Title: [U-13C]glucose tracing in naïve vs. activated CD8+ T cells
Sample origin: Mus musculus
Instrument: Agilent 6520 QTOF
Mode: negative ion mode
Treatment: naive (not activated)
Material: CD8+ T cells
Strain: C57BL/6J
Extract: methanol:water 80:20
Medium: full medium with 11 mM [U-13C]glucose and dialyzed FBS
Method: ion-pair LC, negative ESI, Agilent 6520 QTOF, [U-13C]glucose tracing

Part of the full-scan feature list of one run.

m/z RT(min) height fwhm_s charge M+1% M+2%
589.583 6.00 4.0e3 6 - - -
767.460 6.00 3.9e3 6 - - -
823.422 6.00 3.9e3 6 - - -
328.761 6.01 2.3e4 6 - - -
616.566 6.01 1.0e4 6 1 35 -
970.319 6.01 8.5e3 6 1 32 -
440.688 6.01 7.9e3 6 - - -
674.525 6.01 7.1e3 6 - - -
974.317 6.01 4.5e3 6 - - -
824.421 6.01 4.4e3 6 - - -
1088.239 6.01 3.9e3 6 - - -
966.324 6.01 3.8e3 6 1 35 -
853.400 6.01 3.7e3 6 - - -
92.928 6.01 7.9e4 7 - - -
270.802 6.01 4.8e4 6 - - -
444.682 6.01 2.5e4 6 - - -
502.642 6.01 2.4e4 6 1 3 -
442.685 6.01 2.1e4 6 - - -
500.645 6.01 1.8e4 6 - - -
736.481 6.01 1.0e4 6 1 43 -
912.359 6.01 7.2e3 6 - - -
910.362 6.01 6.0e3 6 - - -
1032.275 6.01 4.9e3 6 - - -
858.401 6.01 3.6e3 6 - - -
266.807 6.02 4.7e4 7 - - -
618.562 6.02 2.0e4 6 - - -
796.438 6.02 1.7e4 6 1 19 63
678.520 6.02 1.6e4 6 - - -
272.798 6.02 1.5e4 7 - - -
324.767 6.02 1.5e4 6 - - -
558.605 6.02 1.5e4 6 - - -
676.523 6.02 1.4e4 6 - - -
680.518 6.02 1.2e4 6 1 18 48
564.597 6.02 1.0e4 6 - - -
330.758 6.02 9.6e3 7 - - -
388.719 6.02 8.9e3 6 - - -
506.636 6.02 8.4e3 6 - - -
1028.280 6.02 8.2e3 6 1 30 98
968.321 6.02 7.3e3 6 1 34 -
1026.282 6.02 6.7e3 6 - - -
735.482 6.02 3.8e3 6 - - -
94.925 6.02 4.9e4 7 - - -
150.887 6.02 3.0e4 7 - - -
326.765 6.02 2.9e4 6 - - -
560.602 6.02 2.1e4 6 - - -
794.441 6.02 2.0e4 6 - - -
562.599 6.02 1.9e4 6 - - -
208.847 6.02 1.8e4 7 - - -
384.724 6.02 1.8e4 6 - - -
386.722 6.02 1.7e4 6 - - -
96.922 6.02 1.4e4 7 - - -
212.841 6.02 1.2e4 7 - - -
854.399 6.02 9.7e3 6 1 29 -
972.317 6.02 7.0e3 6 - - -
649.541 6.02 6.0e3 6 - - -
647.543 6.02 5.5e3 6 - - -
825.420 6.02 3.8e3 6 1 76 53
210.844 6.02 2.5e4 7 - - -
446.679 6.02 1.5e4 6 - - -
792.443 6.02 1.4e4 6 1 27 -
154.881 6.02 1.1e4 7 - - -
852.401 6.02 9.5e3 6 - - -
498.648 6.02 6.9e3 6 - - -
448.676 6.02 6.0e3 6 - - -
624.561 6.02 5.0e3 7 - - -
800.440 6.02 5.0e3 6 - - -
590.582 6.02 4.3e3 6 - - -
566.598 6.02 4.0e3 6 - - -
591.581 6.02 3.8e3 6 - - -
1086.240 6.02 3.7e3 6 - - -
268.805 6.03 7.5e4 6 - - -
152.884 6.03 2.9e4 7 - - -
620.560 6.03 1.9e4 6 1 24 62
504.639 6.03 1.7e4 6 - - -
648.542 6.03 6.3e3 6 - - -
679.520 6.03 3.8e3 6 - - -
850.404 6.03 6.1e3 6 1 44 -
619.562 6.03 5.9e3 6 - - -
795.440 6.03 4.4e3 6 - - -
764.463 6.03 3.7e3 6 - - -
856.397 6.04 6.7e3 6 - - -
804.463 6.04 4.1e3 4 - - -
568.627 6.04 4.0e3 7 - - -
278.832 6.05 1.3e4 2 - - -
154.974 6.05 6.7e3 1 - - -
220.871 6.05 5.9e3 1 - - -
218.875 6.05 5.4e3 1 - - -
286.861 6.06 1.0e4 1 - - -
288.859 6.06 1.0e4 1 - - -
346.817 6.06 4.5e3 1 - - -
1033.988 6.06 4.2e3 1 - - -
530.722 6.06 3.6e3 1 - - -
102.957 6.06 4.3e4 3 1 2 30
296.890 6.06 1.3e4 1 - - -
228.902 6.06 8.8e3 2 - - -
230.900 6.06 6.3e3 1 - - -
422.837 6.06 4.9e3 1 - - -
550.779 6.06 4.6e3 1 - - -
618.766 6.06 4.6e3 1 - - -
354.849 6.06 4.5e3 1 - - -
356.846 6.06 4.4e3 1 - - -
492.820 6.06 4.4e3 1 - - -
482.792 6.06 4.0e3 1 - - -
676.726 6.06 3.7e3 1 - - -
298.887 6.06 8.2e3 1 - - -
364.877 6.06 7.5e3 2 - - -
170.944 6.06 6.0e3 10 - - -
558.811 6.06 5.2e3 1 - - -
560.808 6.06 4.9e3 1 - - -
366.874 6.06 4.9e3 2 - - -
424.833 6.06 4.4e3 1 - - -
490.822 6.06 4.4e3 1 - - -
626.796 6.06 4.3e3 2 - - -
628.795 6.06 4.1e3 1 - - -
686.753 6.06 4.0e3 1 - - -
568.839 6.07 8.5e3 2 1 9 63
500.852 6.07 7.5e3 2 1 10 70
432.864 6.07 7.3e3 2 - - -
434.863 6.07 5.2e3 2 - - -
696.782 6.07 5.1e3 1 - - -
694.785 6.07 4.5e3 2 - - -
762.772 6.07 3.8e3 1 1 31 107
306.919 6.07 2.2e4 4 1 5 33
238.932 6.07 2.1e4 4 - - -
704.815 6.07 7.9e3 2 1 26 63
636.826 6.07 7.4e3 2 1 13 69
240.929 6.07 7.1e3 4 - - -
374.906 6.08 1.6e4 5 1 7 34
772.802 6.08 6.9e3 2 1 34 61
908.777 6.08 3.7e3 3 1 48 79
510.881 6.08 1.7e4 6 1 10 36
442.894 6.08 1.7e4 5 1 7 33
840.789 6.08 4.8e3 3 1 46 71
578.869 6.08 1.7e4 7 1 10 35
714.844 6.08 1.4e4 7 1 21 35
646.856 6.09 1.5e4 6 1 11 32
986.793 6.09 5.8e3 9 1 38 34
782.831 6.10 1.3e4 8 - - -
850.818 6.10 1.0e4 8 1 29 35
918.806 6.11 7.3e3 8 1 35 36
784.829 6.11 4.4e3 8 - - -
1054.781 6.11 4.4e3 9 - - -
821.840 6.12 5.1e3 12 1 50 -
923.823 6.12 4.0e3 12 - - -
787.846 6.13 4.9e3 12 - - -
855.834 6.13 4.9e3 12 - - -
889.828 6.13 4.7e3 12 - - -
957.815 6.13 4.0e3 12 - - -
589.901 6.17 7.3e3 11 - - -
452.923 6.19 7.3e4 18 - - -
248.961 6.19 1.0e5 19 1 5 2
384.935 6.19 6.9e4 18 1 7 -
996.823 6.19 1.9e4 11 - - -
588.898 6.19 7.0e4 17 - - -
521.913 6.19 6.3e3 18 - - -
929.839 6.19 4.5e3 9 1 35 -
827.357 6.19 3.8e3 10 2 50 -
316.948 6.20 8.9e4 19 - - -
758.867 6.20 8.2e3 11 - - -
793.863 6.20 6.1e3 10 - - -
656.885 6.21 4.9e4 17 - - -
724.873 6.21 4.4e4 17 - - -
928.835 6.21 2.5e4 16 - - -
1064.810 6.21 1.4e4 10 1 22 8
1200.785 6.21 9.3e3 10 1 30 9
520.910 6.21 7.2e4 18 - - -
826.854 6.21 1.2e4 10 - - -
1268.773 6.21 7.1e3 9 1 29 -
1234.780 6.21 4.6e3 9 - - -
1302.768 6.21 3.9e3 8 - - -
997.825 6.21 3.6e3 9 1 33 -
860.848 6.21 3.3e4 16 - - -
1132.798 6.21 1.2e4 10 1 23 -
894.842 6.21 1.0e4 10 - - -
962.830 6.21 8.6e3 10 - - -
1030.817 6.21 7.8e3 10 1 24 -
1336.760 6.21 5.8e3 8 - - -
792.860 6.22 4.2e4 16 - - -
725.876 6.23 5.8e3 10 - - -
1098.805 6.23 6.2e3 9 - - -
1166.792 6.23 5.2e3 9 - - -
861.350 6.23 4.3e3 10 2 129 -
929.339 6.23 3.8e3 9 - - -
1404.749 6.23 4.4e3 8 - - -
657.888 6.24 5.6e3 11 - - -
966.001 6.29 1.1e4 22 - - -
1065.860 6.29 4.0e3 2 1 23 -
589.947 6.29 6.4e3 1 - - -
725.928 6.29 5.9e3 1 - - -
861.898 6.30 5.8e3 2 - - -
929.889 6.30 5.4e3 2 1 23 -
521.972 6.30 5.0e3 2 - - -
453.988 6.30 4.9e3 3 - - -
386.002 6.30 4.5e3 2 - - -
1033.988 6.31 5.5e3 4 - - -
861.357 6.34 3.8e3 6 - - -
1302.765 6.35 3.7e3 3 1 33 -
180.973 6.36 3.7e4 24 - - -
861.851 6.36 5.7e3 4 - - -
657.887 6.36 5.4e3 4 1 45 -
1336.760 6.36 4.9e3 3 1 39 14
453.926 6.36 6.4e3 18 1 35 -
725.875 6.36 5.9e3 4 1 41 -
317.951 6.36 5.8e3 18 - - -
929.336 6.36 3.7e3 3 2 128 -
589.900 6.36 7.2e3 4 - - -
793.862 6.36 5.9e3 4 1 40 -
249.963 6.36 4.8e3 12 - - -
934.347 6.37 3.9e3 1 1 22 -
900.353 6.37 3.7e3 1 1 25 -
803.881 6.38 9.6e3 3 - - -
871.869 6.38 9.2e3 2 1 24 12
939.855 6.38 7.8e3 2 1 27 15
1007.843 6.38 5.8e3 2 1 36 17
1075.831 6.38 5.3e3 2 1 30 14
1143.818 6.38 3.8e3 2 1 36 17
599.919 6.38 1.7e4 3 - - -
667.906 6.38 1.6e4 3 1 19 8
735.894 6.38 1.2e4 3 1 21 11
531.931 6.39 1.8e4 3 - - -
395.957 6.39 2.3e4 3 1 12 7
463.944 6.39 1.7e4 3 - - -
678.928 6.39 7.6e3 2 1 26 12
814.903 6.39 6.2e3 2 1 30 18
882.890 6.39 4.6e3 2 1 35 23
950.876 6.39 3.7e3 2 1 38 25
191.995 6.39 5.3e4 2 1 5 6
259.982 6.39 2.6e4 2 1 7 6
327.969 6.39 2.4e4 3 1 11 7
271.004 6.39 1.5e4 2 1 7 11
406.979 6.39 9.7e3 2 1 10 11
542.954 6.39 8.1e3 2 1 21 15
610.941 6.39 7.9e3 2 1 22 16
746.915 6.39 7.3e3 2 1 25 15
124.007 6.40 8.6e4 2 1 3 5
474.966 6.40 9.3e3 2 1 15 9
338.992 6.40 6.5e3 2 - - -
181.071 6.40 6.3e3 3 1 10 -
181.968 6.40 4.6e3 2 - - -
317.946 6.40 3.7e3 2 - - -
724.871 6.42 7.1e3 2 - - -
860.847 6.42 3.8e3 2 - - -
752.820 6.43 5.7e3 2 - - -
820.807 6.43 4.8e3 2 - - -
888.796 6.43 4.7e3 2 1 25 13
956.783 6.43 4.6e3 2 1 27 13
548.858 6.43 8.2e3 3 - - -
616.845 6.43 7.4e3 3 1 14 -
684.833 6.43 6.2e3 2 - - -
390.901 6.44 1.2e4 5 1 8 -
526.876 6.44 7.0e3 3 1 11 -
690.798 6.44 4.3e3 4 - - -
458.888 6.45 9.8e3 4 1 7 -
758.785 6.45 4.4e3 3 1 13 -
668.816 6.45 4.1e3 5 1 17 -
254.926 6.45 2.2e4 6 1 3 -
600.828 6.45 5.7e3 5 1 9 -
322.913 6.45 1.6e4 5 - - -
532.841 6.47 6.8e3 5 1 10 -
105.037 6.47 6.3e3 4 - - -
184.072 6.47 5.4e3 4 - - -
185.076 6.47 1.0e5 4 1 1 2
231.081 6.47 4.1e4 3 - - -
92.034 6.47 2.9e4 4 - - -
118.041 6.47 1.5e4 4 - - -
123.048 6.47 1.3e4 4 - - -
464.854 6.47 8.2e3 5 1 7 -
396.866 6.47 8.2e3 5 - - -
149.054 6.47 7.2e3 4 - - -
61.021 6.47 6.0e3 4 - - -
74.024 6.47 4.9e3 4 - - -
167.065 6.47 1.2e4 4 - - -
299.069 6.48 6.0e4 5 1 3 2
298.065 6.48 3.9e3 4 - - -
328.879 6.48 8.6e3 5 - - -
606.797 6.49 5.4e3 5 - - -
742.770 6.49 4.0e3 5 - - -
214.933 6.49 3.6e3 6 - - -
470.821 6.49 6.9e3 4 - - -
544.775 6.49 5.2e3 4 - - -
732.721 6.49 4.5e3 3 - - -
352.903 6.50 9.5e3 4 - - -
448.839 6.50 8.7e3 4 - - -
232.944 6.50 1.5e4 6 - - -
306.898 6.50 1.0e4 5 - - -
1033.988 6.50 9.8e3 9 1 25 -
374.887 6.50 5.5e3 5 - - -
710.736 6.50 4.7e3 2 - - -
642.750 6.51 8.9e3 3 - - -
538.808 6.51 7.9e3 5 - - -
658.767 6.51 6.2e3 3 - - -
266.905 6.51 5.7e3 4 - - -
680.750 6.51 5.6e3 4 - - -
784.693 6.51 5.5e3 3 - - -
609.781 6.51 4.3e3 3 1 14 -
164.957 6.51 5.2e4 6 - - -
500.810 6.51 1.3e4 3 - - -
426.856 6.51 9.3e3 3 - - -
522.793 6.51 8.4e3 3 - - -
404.874 6.51 7.5e3 3 - - -
800.707 6.51 4.3e3 3 - - -
904.653 6.51 4.1e3 2 - - -
926.637 6.51 3.7e3 3 - - -
284.916 6.52 2.3e4 4 - - -
620.769 6.52 1.7e4 2 - - -
762.710 6.52 1.0e4 2 - - -
609.777 6.52 4.8e3 2 1 12 -
560.789 6.52 3.8e3 2 - - -
598.787 6.52 2.1e4 2 - - -
478.828 6.52 1.7e4 2 - - -
740.727 6.52 1.2e4 2 - - -
358.869 6.52 1.0e4 3 - - -
860.686 6.52 6.3e3 2 - - -
549.799 6.52 5.6e3 2 - - -
882.670 6.52 5.6e3 2 - - -
955.973 6.52 5.2e3 3 1 24 34
669.757 6.52 4.6e3 1 - - -
221.052 6.52 4.4e4 5 - - -
718.746 6.52 1.5e4 2 - - -
223.050 6.52 1.5e4 5 - - -
838.705 6.52 9.7e3 1 - - -
527.818 6.52 7.2e3 2 - - -
587.796 6.52 7.1e3 2 - - -
647.776 6.52 6.1e3 1 - - -
958.663 6.52 5.0e3 2 - - -
707.756 6.52 4.6e3 1 - - -
887.694 6.52 4.1e3 1 - - -
980.646 6.52 3.8e3 1 - - -
729.735 6.52 3.7e3 2 - - -
936.681 6.53 1.0e4 1 - - -
636.785 6.53 8.3e3 1 1 11 -
516.827 6.53 7.1e3 2 1 10 -
756.744 6.53 6.9e3 1 - - -
1056.641 6.53 5.5e3 1 - - -
996.665 6.53 5.0e3 1 1 16 -
876.703 6.53 4.8e3 1 1 19 31
767.735 6.53 4.5e3 1 - - -
827.716 6.53 4.1e3 1 - - -
576.805 6.53 4.4e4 1 - - -
696.764 6.53 3.5e4 1 - - -
456.846 6.53 3.4e4 1 - - -
198.918 6.53 2.3e4 4 - - -
816.723 6.53 2.1e4 1 1 6 -
318.877 6.53 4.4e3 2 - - -
1105.630 6.53 3.8e3 1 - - -
216.929 6.54 7.6e4 4 - - -
78.959 6.54 5.4e4 3 - - -
210.963 6.54 1.7e4 2 - - -
98.974 6.54 4.0e3 3 - - -
194.948 6.54 4.0e5 2 1 0 2
176.937 6.54 2.2e5 2 - - -
96.970 6.55 3.9e5 3 - - -
816.722 6.56 1.4e4 1 - - -
936.679 6.56 6.4e3 1 - - -
277.033 6.56 5.7e3 2 - - -
636.785 6.56 4.6e3 3 - - -
283.054 6.56 8.9e5 2 1 1 2
282.050 6.56 5.0e4 2 - - -
838.704 6.56 5.1e3 3 - - -
379.145 6.57 1.8e4 2 - - -
598.786 6.57 9.2e3 3 - - -
718.746 6.57 8.5e3 3 - - -
620.769 6.57 6.4e3 3 - - -
149.055 6.57 5.2e3 2 - - -
61.021 6.57 4.9e3 2 - - -
221.053 6.57 4.2e5 2 - - -
223.050 6.57 1.4e5 2 - - -
185.076 6.57 8.4e4 3 1 1 2
231.081 6.57 3.0e4 3 1 3 2
220.049 6.57 2.6e4 2 - - -
92.034 6.57 2.3e4 3 - - -
222.049 6.57 1.1e4 2 - - -
123.048 6.57 1.1e4 2 - - -
118.041 6.57 1.0e4 3 - - -
167.065 6.57 1.0e4 2 - - -
478.828 6.57 9.9e3 4 - - -
378.144 6.57 7.2e3 3 - - -
740.727 6.57 6.4e3 2 - - -
500.809 6.57 6.3e3 3 - - -
358.869 6.57 6.3e3 3 - - -
446.976 6.57 4.9e3 2 - - -
762.709 6.57 4.5e3 2 - - -
74.024 6.57 4.4e3 3 - - -
179.055 6.57 4.0e3 3 - - -
105.038 6.57 3.8e3 3 - - -
424.993 6.57 3.6e3 2 - - -
299.069 6.58 8.0e3 2 - - -
184.072 6.58 4.7e3 3 - - -
955.972 6.62 6.6e3 4 1 20 33
154.928 6.63 4.9e3 4 - - -
191.019 6.65 1.7e4 6 1 10 19
407.945 6.66 5.7e3 3 - - -
385.963 6.67 1.3e4 3 - - -
505.922 6.67 6.1e3 3 1 12 10
527.903 6.67 4.0e3 3 1 12 9
146.046 6.67 4.0e5 2 1 8 4
244.022 6.67 4.7e4 3 1 8 6
266.005 6.67 3.5e4 3 1 11 5
128.035 6.67 1.1e4 2 - - -
287.986 6.67 8.3e3 3 1 11 7
